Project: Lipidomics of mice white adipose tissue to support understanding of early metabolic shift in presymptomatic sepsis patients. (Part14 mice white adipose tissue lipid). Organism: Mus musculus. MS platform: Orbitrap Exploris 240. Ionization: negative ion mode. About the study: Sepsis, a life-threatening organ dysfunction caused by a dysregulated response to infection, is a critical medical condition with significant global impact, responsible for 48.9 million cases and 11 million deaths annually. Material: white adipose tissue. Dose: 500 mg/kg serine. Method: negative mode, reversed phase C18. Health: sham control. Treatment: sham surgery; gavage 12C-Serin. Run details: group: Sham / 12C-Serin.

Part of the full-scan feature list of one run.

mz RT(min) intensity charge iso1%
339.916 0.54 1.7e5 - -
341.913 0.54 1.5e5 - -
223.840 0.54 1.4e5 - -
273.827 0.54 1.1e5 - -
305.936 0.54 9.4e4 - -
275.824 0.54 9.1e4 - -
492.109 0.54 8.9e4 1 31
343.909 0.54 6.2e4 - -
209.834 0.55 4.7e5 - -
278.828 0.55 3.7e5 - -
216.822 0.55 3.1e5 - -
280.825 0.55 2.9e5 - -
219.892 0.55 1.9e5 - -
259.816 0.55 1.8e5 - -
362.922 0.55 1.8e5 - -
221.889 0.55 1.7e5 - -
297.869 0.55 1.2e5 - -
299.866 0.55 1.2e5 - -
364.919 0.55 1.1e5 - -
320.876 0.55 9.3e4 - -
203.845 0.55 8.5e4 - -
208.936 0.55 6.9e4 - -
217.850 0.55 6.8e4 - -
223.886 0.55 5.9e4 - -
264.830 0.56 3.0e5 - -
242.852 0.56 2.5e5 - -
252.927 0.56 2.1e5 - -
251.852 0.56 1.5e5 - -
232.840 0.56 1.2e5 - -
246.892 0.56 1.2e5 - -
244.849 0.56 1.1e5 - -
238.875 0.56 1.0e5 - -
515.115 0.56 8.3e4 - -
254.924 0.56 7.6e4 - -
226.851 0.56 6.6e4 - -
210.867 0.56 6.2e4 - -
576.863 0.57 7.7e4 - -
224.856 0.57 6.0e4 - -
203.851 0.59 1.1e5 - -
205.847 0.59 8.4e4 - -
